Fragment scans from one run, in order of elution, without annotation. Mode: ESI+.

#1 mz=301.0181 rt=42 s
221.058;999 186.089;353 185.080;181 108.068;174 222.065;146 223.058;135 184.075;123 116.988;91 187.100;77 183.062;72 259.034;72 168.049;70 213.993;60 242.947;60 136.120;56 197.075;53 107.061;49 159.081;49 192.908;49 219.041;49 221.024;49 146.013;46 174.976;46 201.859;44 223.204;44 109.066;42 299.090;39 279.026;37

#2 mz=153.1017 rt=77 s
153.103;999 135.088;292 112.025;140 128.983;140 136.071;116 124.076;104 127.036;104 100.940;100 110.013;92 150.020;92 125.021;80 95.048;76 107.061;72 137.946;72 92.881;48

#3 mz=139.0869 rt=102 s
139.088;999 109.078;228 121.075;169 110.080;63 121.037;61 108.068;56 122.030;41 128.939;41

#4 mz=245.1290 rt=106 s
245.130;999 120.081;216 154.073;213 183.999;95 155.082;92 191.874;86

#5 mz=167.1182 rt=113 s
84.959;999 167.119;931 139.127;147 146.038;141 125.987;124 121.083;109 139.009;88 150.969;77 120.085;74 109.048;71 126.988;68 143.995;56 102.968;53 150.118;53 124.968;47 112.993;41

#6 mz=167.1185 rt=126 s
84.960;999 167.120;626 139.126;210 124.007;186 137.101;182 149.107;147 146.014;127 125.983;111 141.116;103 149.024;83 139.037;75 121.975;59 151.078;44

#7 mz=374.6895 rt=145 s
244.166;999 233.093;579 167.085;337 185.093;300 84.044;212 245.157;204 102.052;179 104.055;162 149.006;154 264.783;154 211.132;137 255.136;137 373.126;137 332.137;129 183.148;121 342.686;117 97.024;112 148.072;112 215.985;112 84.961;108 310.145;104 207.005;100 215.087;100 95.039;96 123.039;92 147.112;92 216.095;92 261.090;92

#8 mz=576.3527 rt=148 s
576.355;999 326.208;804 251.148;661 178.135;503 110.072;417 223.157;413 211.146;298 183.151;279 461.289;210 116.071;146 229.156;121 327.212;94 138.066;82 252.157;79 212.144;75 156.013;65 224.155;53 462.291;46 331.193;45 158.005;43 358.992;43 111.071;41 184.158;40 179.141;39 86.096;38 295.106;38 231.168;37 439.294;37

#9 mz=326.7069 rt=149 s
244.131;999 86.096;364 185.165;347 310.213;155 190.120;152 147.077;149 295.030;129 84.048;116 130.092;106 210.134;103 253.062;99 194.974;96 227.040;96 309.030;93 167.119;89 186.171;89 130.053;86 231.069;86 179.991;83 282.224;79 200.975;76 212.832;76 138.025;73 194.118;73 303.090;73 169.133;69 311.211;69 213.777;66

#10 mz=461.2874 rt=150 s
110.071;999 223.156;717 433.288;267 271.043;242 175.131;237 461.282;207 274.901;197 349.898;177 251.151;166 245.121;161 459.161;161 285.114;156 426.672;156 87.099;151 178.134;151 440.140;151 340.930;146 349.211;146 367.241;141 437.025;141 434.419;136 130.072;126 134.921;126 95.060;121 189.055;121 195.092;121 316.096;121 323.965;121

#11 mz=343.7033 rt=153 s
319.051;999 229.155;686 214.135;606 142.101;453 169.110;446 311.187;346 112.089;333 156.095;326 127.084;320 248.066;306 217.133;300 303.032;286 265.958;273 116.071;246 252.154;233 156.021;226 252.027;206 186.138;200 300.051;200 338.079;200 199.185;193 328.137;193 196.980;186 306.135;180 74.931;173 114.109;173 152.054;173 185.156;173

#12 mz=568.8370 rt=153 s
230.112;999 493.476;140 231.115;120 329.190;115 213.087;97 245.110;90 440.257;90 474.208;88 226.124;86 323.925;81 198.124;77 405.266;75 455.249;75 115.087;72 485.733;70 262.858;66 382.766;66 170.020;63 249.088;63 328.834;63 423.202;63 263.140;61 399.096;59 224.217;56 287.101;56 545.447;56 210.155;54 211.152;54

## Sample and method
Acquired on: maXis
Run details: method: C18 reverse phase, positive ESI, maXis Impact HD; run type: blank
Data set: HMP cultures full set
